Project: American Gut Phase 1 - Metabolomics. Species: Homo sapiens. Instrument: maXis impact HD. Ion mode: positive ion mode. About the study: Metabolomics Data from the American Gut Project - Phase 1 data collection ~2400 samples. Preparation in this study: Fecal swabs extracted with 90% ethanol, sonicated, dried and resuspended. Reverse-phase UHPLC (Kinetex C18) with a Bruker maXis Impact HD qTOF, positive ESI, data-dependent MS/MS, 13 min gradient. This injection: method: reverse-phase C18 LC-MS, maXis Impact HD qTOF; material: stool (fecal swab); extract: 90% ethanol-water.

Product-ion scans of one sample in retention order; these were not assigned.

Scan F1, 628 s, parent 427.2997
over 50% | 427.3052
4 to 15% | 269.0732, 135.0021, 109.1027
up to 4% | 425.3048, 425.1780, 348.9173, 337.2938, 165.0904

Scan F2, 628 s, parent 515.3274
over 50% | 513.4131, 513.3500, 512.3163, 471.7794, 436.9723, 404.9479, 389.2159, 345.1681, 311.2876, 282.2805, 260.1705, 257.2700, 219.0546, 207.0313, 157.1208, 141.1588, 141.0158, 133.0837

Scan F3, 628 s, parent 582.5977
over 50% | 537.5358, 282.2796
15 to 50% | 299.3032, 281.2948
4 to 15% | 579.4911, 579.2432, 564.9674, 538.5381, 488.3259, 458.2833, 330.2328, 301.3076, 288.0843, 214.1522, 198.0841, 173.1208, 157.0847, 87.0425

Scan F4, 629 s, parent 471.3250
over 50% | 469.4158, 171.0243, 121.0970
15 to 50% | 469.2349, 468.9914, 468.5211, 468.1578, 467.8692, 405.0067, 369.2230, 354.2764, 322.9728, 166.0565, 91.0466, 90.9751, 87.0392

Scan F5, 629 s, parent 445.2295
over 50% | 443.3094, 399.2345
15 to 50% | 440.4734, 408.4884, 400.2355, 221.0069, 84.0414
4 to 15% | 417.2355, 358.1787, 357.1850, 355.2394, 353.2222, 347.3467, 341.1925, 90.9758

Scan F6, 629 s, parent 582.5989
over 50% | 537.5388, 299.3040, 282.2797
15 to 50% | 539.5453, 538.5357, 283.2790, 87.0425
4 to 15% | 563.0569, 324.2809, 301.2186, 285.2967, 284.2791, 281.2997, 267.1898, 185.1315, 184.0696, 145.0641, 90.9740

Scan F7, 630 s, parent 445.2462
over 50% | 445.2403
15 to 50% | 443.3315, 443.2985
4 to 15% | 443.4550, 443.4133, 443.1686, 400.2365, 399.2350, 379.0024, 363.2430, 344.3338, 341.1900, 303.1369, 277.0705, 254.2694, 140.0731, 93.0698, 88.0515

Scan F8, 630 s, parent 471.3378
over 50% | 469.3307, 468.4192, 310.0097, 95.9513
15 to 50% | 469.4266, 468.5378, 451.3212, 447.0160, 430.0073, 423.3167, 384.1965, 335.2982, 327.1316, 187.0367, 141.1581, 141.0613, 138.0879, 90.9722

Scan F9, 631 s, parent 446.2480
over 50% | 443.3321, 399.2308
15 to 50% | 444.3399, 444.3064, 443.2960, 402.1039, 379.2228, 311.2653, 309.1962, 274.8099, 250.1865, 221.1588, 199.1143, 187.0382, 155.1371, 143.9741, 140.0381, 106.9612
